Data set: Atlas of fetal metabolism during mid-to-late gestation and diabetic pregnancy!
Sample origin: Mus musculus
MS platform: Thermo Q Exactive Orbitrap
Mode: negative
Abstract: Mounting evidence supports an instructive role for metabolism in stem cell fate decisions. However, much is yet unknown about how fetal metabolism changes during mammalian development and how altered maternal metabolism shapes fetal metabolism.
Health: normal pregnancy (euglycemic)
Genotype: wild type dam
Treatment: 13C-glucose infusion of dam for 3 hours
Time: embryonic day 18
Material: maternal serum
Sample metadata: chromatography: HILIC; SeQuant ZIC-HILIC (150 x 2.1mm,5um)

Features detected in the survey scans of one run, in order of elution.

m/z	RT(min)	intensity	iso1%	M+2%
869.6083	6.22	1.9e4	-	-
209.0653	6.22	1.6e4	-	-
231.0861	6.22	1.6e4	-	-
86.0231	6.22	1.4e4	-	-
302.0162	6.22	1.4e4	-	-
101.0228	6.28	4.3e5	5	-
220.1176	6.28	1.5e5	-	-
139.0416	6.28	1.5e5	-	-
138.0383	6.28	1.1e5	-	-
158.1169	6.28	1.0e5	-	-
205.0702	6.28	9.3e4	-	-
99.0435	6.28	8.1e4	-	-
363.1521	6.28	5.9e4	-	-
361.1729	6.28	4.3e4	-	-
182.9285	6.28	3.6e4	-	-
180.0405	6.28	3.5e4	-	-
160.0962	6.28	2.2e4	-	-
315.9830	6.28	1.9e4	-	-
83.0122	6.28	1.9e4	-	-
290.0869	6.28	1.8e4	-	-
233.0655	6.28	1.7e4	-	-
849.9402	6.28	1.5e4	-	-
164.0371	6.33	2.0e5	-	-
189.0866	6.33	1.4e5	-	-
182.9369	6.33	1.0e5	-	-
201.1231	6.33	6.5e4	-	-
141.0152	6.33	6.2e4	-	-
327.1580	6.33	3.6e4	-	-
273.0275	6.33	3.2e4	-	-
95.0035	6.33	2.9e4	-	-
94.9689	6.33	2.8e4	-	-
132.0649	6.33	2.7e4	-	-
376.1471	6.33	2.5e4	-	-
137.9850	6.33	2.4e4	-	-
94.9821	6.33	1.8e4	-	-
347.0567	6.38	1.1e5	-	-
245.1130	6.38	1.0e5	-	-
308.9938	6.38	9.6e4	-	-
334.9899	6.38	9.2e4	-	-
182.9559	6.38	8.8e4	-	-
193.0339	6.38	6.3e4	-	-
134.9876	6.38	4.2e4	-	-
185.0052	6.38	3.8e4	-	-
185.0267	6.38	3.5e4	-	-
135.0330	6.38	3.0e4	-	-
175.0597	6.38	3.0e4	-	-
384.1793	6.38	2.9e4	-	-
184.9528	6.38	2.7e4	-	-
224.0551	6.38	2.6e4	-	-
333.9938	6.38	2.4e4	-	-
304.0999	6.38	2.3e4	-	-
174.9531	6.38	2.1e4	-	-
160.9476	6.38	1.7e4	-	-
146.0442	6.44	3.3e5	-	-
287.0509	6.44	2.4e5	14	-
195.0735	6.44	1.1e5	-	-
122.9659	6.44	8.8e4	-	-
103.0020	6.44	6.0e4	-	-
304.0095	6.44	4.7e4	-	-
298.9121	6.44	4.3e4	-	-
188.9378	6.44	4.3e4	-	-
262.1219	6.44	3.9e4	-	-
173.9560	6.44	3.8e4	-	-
359.0966	6.44	3.5e4	-	-
340.9845	6.44	3.0e4	-	-
166.9557	6.44	2.9e4	-	-
194.9386	6.44	2.8e4	-	-
248.0586	6.44	2.8e4	-	-
140.9765	6.44	2.8e4	-	-
134.9715	6.44	2.6e4	-	-
138.9398	6.44	2.0e4	-	-
133.0126	6.44	1.7e4	-	-
102.0544	6.50	2.9e5	-	-
163.0232	6.50	2.3e5	-	-
173.0805	6.50	1.3e5	-	-
189.0013	6.50	1.1e5	-	-
184.9664	6.50	6.1e4	-	-
228.9938	6.50	3.9e4	-	-
94.9914	6.50	3.4e4	-	-
207.0496	6.50	3.4e4	-	-
157.0100	6.50	2.8e4	-	-
311.0026	6.50	2.3e4	-	-
315.0917	6.50	1.7e4	-	-
145.1217	6.50	1.5e4	-	-
78.9172	6.55	5.3e5	-	-
303.0568	6.55	3.0e5	13	-
197.0206	6.55	1.8e5	-	-
333.0673	6.55	1.2e5	-	-
359.0464	6.55	7.0e4	-	-
316.0023	6.55	7.0e4	-	-
318.0001	6.55	6.3e4	-	-
331.0517	6.55	5.1e4	-	-
378.1071	6.55	5.1e4	-	-
228.0862	6.55	3.9e4	-	-
184.9516	6.55	3.1e4	-	-
246.9598	6.55	3.0e4	-	-
328.9237	6.55	2.1e4	-	-
205.0362	6.61	2.0e5	-	-
224.9782	6.61	1.9e5	-	-
182.8973	6.61	9.3e4	-	-
166.9628	6.61	8.6e4	-	-
214.7816	6.61	7.9e4	-	-
230.9683	6.61	7.1e4	-	-
216.7792	6.61	5.9e4	-	-
210.9999	6.61	5.6e4	-	-
178.0705	6.61	4.7e4	-	-
279.0519	6.61	4.6e4	-	-
149.0438	6.66	4.8e5	-	-
257.0767	6.66	3.8e5	17	8
411.0806	6.66	2.8e5	-	-
168.0168	6.66	1.7e5	-	-
214.9545	6.66	1.7e5	-	-
216.9525	6.66	1.6e5	-	-
202.9961	6.66	1.5e5	-	-
125.0339	6.66	1.4e5	-	-
425.1044	6.66	1.1e5	-	-
305.0434	6.66	8.8e4	-	-
272.0532	6.66	8.3e4	-	-
185.0203	6.66	7.1e4	-	-
297.0568	6.66	6.3e4	-	-
342.0101	6.66	6.2e4	-	-
204.9934	6.66	5.6e4	-	-
279.0027	6.66	4.5e4	-	-
124.0134	6.66	4.4e4	-	-
144.0285	6.66	3.6e4	-	-
81.0442	6.66	2.4e4	-	-
239.1136	6.72	2.6e5	-	-
173.0075	6.72	1.7e5	-	-
239.0021	6.72	1.5e5	-	-
341.0068	6.72	1.2e5	-	-
376.8644	6.72	1.2e5	-	-
296.0630	6.72	1.2e5	-	-
166.9960	6.72	1.2e5	-	-
329.9209	6.72	9.8e4	-	-
332.8577	6.72	9.1e4	-	-
374.8666	6.72	9.0e4	-	-
330.8599	6.72	8.8e4	-	-
176.9031	6.72	8.4e4	-	-
282.1181	6.72	8.2e4	-	-
135.0116	6.72	8.2e4	-	-
174.9050	6.72	7.8e4	-	-
311.9105	6.72	7.3e4	-	-
253.8824	6.72	7.3e4	-	-
255.8803	6.72	6.8e4	-	-
182.8952	6.72	6.3e4	-	-
167.0450	6.72	6.3e4	-	-
194.8347	6.72	6.2e4	-	-
201.0753	6.72	6.1e4	-	-
132.9526	6.72	5.4e4	-	-
256.8776	6.72	4.8e4	-	-
238.0060	6.72	4.3e4	-	-
138.8737	6.77	4.6e5	-	-
136.8758	6.77	4.4e5	-	-
330.9173	6.77	4.1e5	29	45
286.9107	6.77	4.1e5	-	-
181.0702	6.77	4.0e5	10	-
285.0441	6.77	3.5e5	-	-
312.9069	6.77	3.1e5	26	52
209.9326	6.77	3.0e5	-	-
182.8234	6.77	2.9e5	-	-
290.0054	6.77	2.0e5	-	-
292.0034	6.77	1.9e5	-	-
288.9076	6.77	1.9e5	-	-
130.9556	6.77	1.8e5	-	-
269.0139	6.77	1.8e5	-	-
140.8708	6.77	1.5e5	-	-
180.8255	6.77	1.4e5	-	-
184.8214	6.77	1.3e5	-	-
267.0167	6.77	1.3e5	-	-
96.9761	6.77	1.2e5	-	-
211.9298	6.77	1.1e5	-	-
196.8322	6.77	1.0e5	-	-
267.9909	6.77	9.8e4	-	-
232.9233	6.77	9.7e4	-	-
120.0108	6.77	8.8e4	-	-
284.0477	6.77	7.4e4	-	-
96.9752	6.77	7.3e4	-	-
212.9268	6.77	7.3e4	-	-
349.9613	6.77	6.4e4	-	-
224.0008	6.77	6.4e4	-	-
213.0756	6.77	5.5e4	-	-
203.0546	6.77	5.3e4	-	-
347.9638	6.77	5.2e4	-	-
287.9102	6.77	5.2e4	-	-
132.9446	6.77	4.9e4	-	-
174.9452	6.77	4.7e4	-	-
236.0763	6.77	4.6e4	-	-
363.9694	6.77	4.2e4	-	-
317.0491	6.77	3.7e4	-	-
250.0919	6.82	5.4e5	-	-
650.1357	6.82	4.9e5	37	36
362.0260	6.82	3.7e5	20	-
360.0283	6.82	3.7e5	-	-
256.1121	6.82	3.2e5	-	-
247.0923	6.82	3.0e5	-	-
140.9175	6.82	2.9e5	-	-
142.9155	6.82	2.8e5	-	-
283.1125	6.82	2.7e5	-	-
168.8345	6.82	2.5e5	-	-
225.0641	6.82	2.2e5	-	-
253.1021	6.82	2.1e5	-	-
686.1125	6.82	2.0e5	41	67
368.0460	6.82	1.9e5	-	-
366.0480	6.82	1.9e5	-	-
313.0551	6.82	1.8e5	-	-
332.0158	6.82	1.8e5	-	-
330.0177	6.82	1.6e5	-	-
288.9915	6.82	1.5e5	-	-
252.0986	6.82	1.4e5	-	-
290.9896	6.82	1.4e5	-	-
110.9741	6.82	1.3e5	-	-
252.9401	6.82	1.3e5	-	-
220.0567	6.82	1.3e5	-	-
348.0855	6.82	1.3e5	-	-
273.1000	6.82	1.2e5	-	-
362.9542	6.82	1.2e5	-	-
336.0379	6.82	1.2e5	-	-
292.0890	6.82	1.1e5	-	-
364.9516	6.82	1.0e5	-	-
285.1192	6.82	9.8e4	-	-
361.0051	6.82	9.2e4	-	-
198.9528	6.82	8.1e4	-	-
338.0358	6.82	8.1e4	-	-
162.0665	6.82	7.7e4	-	-
80.9636	6.82	7.5e4	-	-
349.0316	6.82	7.1e4	-	-
289.0787	6.82	6.8e4	-	-
188.0914	6.82	6.2e4	-	-
214.0475	6.82	6.1e4	-	-
289.9949	6.82	6.0e4	-	-
361.9728	6.82	5.1e4	-	-
80.9073	6.82	5.0e4	-	-
132.0649	6.82	4.9e4	-	-
78.9097	6.82	4.8e4	-	-
323.0775	6.82	3.8e4	-	-
114.0292	6.87	5.2e5	-	-
283.0285	6.87	4.2e5	18	15
344.0735	6.87	4.1e5	-	-
170.8316	6.87	3.6e5	-	-
96.9783	6.87	3.2e5	-	-
96.9942	6.87	2.5e5	-	-
286.0689	6.87	2.4e5	27	-
158.0321	6.87	2.3e5	-	-
326.0633	6.87	2.0e5	-	-
97.0026	6.87	2.0e5	-	-
96.9646	6.87	1.9e5	-	-
176.0079	6.87	1.8e5	-	-
157.0572	6.87	1.8e5	-	-
251.0952	6.87	1.8e5	-	-
172.8284	6.87	1.8e5	-	-
160.0598	6.87	1.6e5	-	-
346.0703	6.87	1.4e5	-	-
220.9362	6.87	1.4e5	-	-
156.9829	6.87	1.4e5	-	-
316.0787	6.87	1.3e5	-	-
289.0487	6.87	1.1e5	-	-
190.0496	6.87	1.1e5	-	-
390.0207	6.87	1.1e5	-	-
388.0228	6.87	1.0e5	-	-
290.0872	6.87	1.0e5	-	-
282.0322	6.87	9.7e4	-	-
98.9389	6.87	9.2e4	-	-
157.0489	6.87	8.6e4	-	-
285.0602	6.87	8.1e4	-	-
174.8273	6.87	7.8e4	-	-
187.0902	6.87	6.2e4	-	-
189.0752	6.87	5.9e4	-	-
209.0654	6.87	5.6e4	-	-
319.0048	6.92	5.3e5	27	35
299.0228	6.92	3.1e5	-	-
351.0559	6.92	2.2e5	-	-
325.0250	6.92	2.0e5	-	-
218.9394	6.92	2.0e5	-	-
72.9415	6.92	1.6e5	-	-
150.8848	6.92	1.6e5	-	-
154.0259	6.92	1.5e5	-	-
304.0149	6.92	1.4e5	-	-
318.0086	6.92	1.4e5	-	-
98.9544	6.92	1.3e5	-	-
70.9445	6.92	1.2e5	-	-
189.0866	6.92	1.2e5	-	-
233.0767	6.92	1.1e5	-	-
118.0153	6.92	1.1e5	-	-
140.0084	6.92	1.1e5	-	-
327.0219	6.92	1.0e5	-	-
176.0548	6.92	9.3e4	-	-
134.8930	6.92	9.1e4	-	-
298.0268	6.92	9.1e4	-	-
257.0532	6.92	8.0e4	-	-
210.8407	6.92	7.1e4	-	-
353.0527	6.92	6.1e4	-	-
132.8661	6.92	6.0e4	-	-
181.0272	6.92	5.9e4	-	-
217.0822	6.92	4.5e4	-	-
275.0527	6.97	3.9e5	-	-
263.9977	6.97	3.7e5	-	-
96.9573	6.97	3.4e5	-	-
265.9958	6.97	3.1e5	-	-
217.0620	6.97	2.8e5	-	-
133.0504	6.97	2.6e5	-	-
304.1329	6.97	2.4e5	-	-
225.0528	6.97	2.3e5	-	-
96.9714	6.97	2.2e5	-	-
306.0986	6.97	2.2e5	-	-
209.0286	6.97	2.0e5	-	-
196.0630	6.97	1.9e5	-	-
152.8819	6.97	1.9e5	-	-
277.0497	6.97	1.6e5	-	-
223.0103	6.97	1.5e5	-	-
96.9706	6.97	1.4e5	-	-
157.0549	6.97	1.4e5	-	-
96.9205	6.97	1.3e5	-	-
222.9599	6.97	1.3e5	-	-
274.9761	6.97	1.3e5	-	-
72.0075	6.97	1.3e5	-	-
373.0749	6.97	1.2e5	-	-
223.0373	6.97	1.1e5	-	-
185.0108	6.97	1.1e5	-	-
117.0177	6.97	1.1e5	-	-
157.0860	6.97	1.0e5	-	-
308.9292	6.97	1.0e5	-	-
310.9261	6.97	9.6e4	-	-
145.0489	6.97	9.3e4	-	-
110.8973	6.97	9.2e4	-	-
96.9622	6.97	9.0e4	-	-
98.9913	6.97	8.4e4	-	-
96.9812	6.97	8.2e4	-	-
161.0074	6.97	7.6e4	-	-
100.9694	6.97	7.4e4	-	-
102.0180	6.97	7.3e4	-	-
154.9266	6.97	7.3e4	-	-
272.9528	6.97	6.8e4	-	-
269.0035	6.97	6.2e4	-	-
260.9337	6.97	5.5e4	-	-
250.0488	6.97	5.4e4	-	-
403.0522	7.02	4.2e5	-	-
221.1370	7.02	3.4e5	-	-
221.0603	7.02	3.0e5	-	-
214.9890	7.02	2.7e5	23	37
96.9930	7.02	2.4e5	-	-
217.1117	7.02	2.1e5	22	-
215.0528	7.02	2.1e5	-	-
177.0389	7.02	1.7e5	-	-
221.0074	7.02	1.5e5	-	-
215.0144	7.02	1.5e5	-	-
108.9003	7.02	1.3e5	-	-
306.0114	7.02	1.2e5	-	-
223.1350	7.02	1.1e5	-	-
221.0730	7.02	1.1e5	-	-
255.0124	7.02	1.1e5	-	-
235.9848	7.02	1.0e5	-	-
288.1188	7.02	9.9e4	-	-
118.0829	7.02	9.6e4	-	-
96.9551	7.02	9.2e4	-	-
154.8790	7.02	6.8e4	-	-
219.0711	7.02	4.8e4	-	-
375.1127	7.08	4.9e5	-	-
215.0401	7.08	4.7e5	-	-
195.0773	7.08	4.6e5	-	-
91.0294	7.08	3.8e5	-	-
399.0928	7.08	3.7e5	-	-
195.0390	7.08	3.4e5	-	-
195.0571	7.08	3.3e5	-	-
381.1327	7.08	3.0e5	-	-
376.1158	7.08	2.3e5	-	-
212.0191	7.08	2.1e5	-	-
391.1077	7.08	1.7e5	-	-
378.1224	7.08	1.5e5	-	-
115.0020	7.08	1.5e5	-	-
292.0709	7.08	1.4e5	-	-
377.1192	7.08	1.4e5	-	-
190.0371	7.08	1.3e5	-	-
215.0769	7.08	1.3e5	-	-
233.0290	7.08	8.7e4	-	-
425.0618	7.08	8.4e4	-	-
312.1047	7.08	8.0e4	-	-
382.1021	7.13	5.2e5	-	-
195.0802	7.13	3.8e5	-	-
353.0876	7.13	3.7e5	31	-
194.9771	7.13	3.6e5	19	-
221.0187	7.13	3.1e5	-	-
195.1233	7.13	2.9e5	-	-
217.0642	7.13	2.8e5	-	-
388.1228	7.13	2.4e5	-	-
103.0293	7.13	1.9e5	-	-
216.9966	7.13	1.9e5	-	-
217.0177	7.13	1.7e5	-	-
359.1082	7.13	1.5e5	-	-
392.1283	7.13	1.3e5	-	-
280.0627	7.13	1.2e5	-	-
277.0318	7.13	1.2e5	-	-
216.0029	7.13	1.1e5	-	-
352.0913	7.13	9.9e4	-	-
190.5326	7.13	9.8e4	-	-
409.1001	7.13	9.5e4	-	-
217.9558	7.13	8.5e4	-	-
159.0646	7.13	8.1e4	-	-
155.0575	7.13	7.5e4	-	-
197.0862	7.13	5.5e4	-	-
329.1225	7.13	5.2e4	-	-
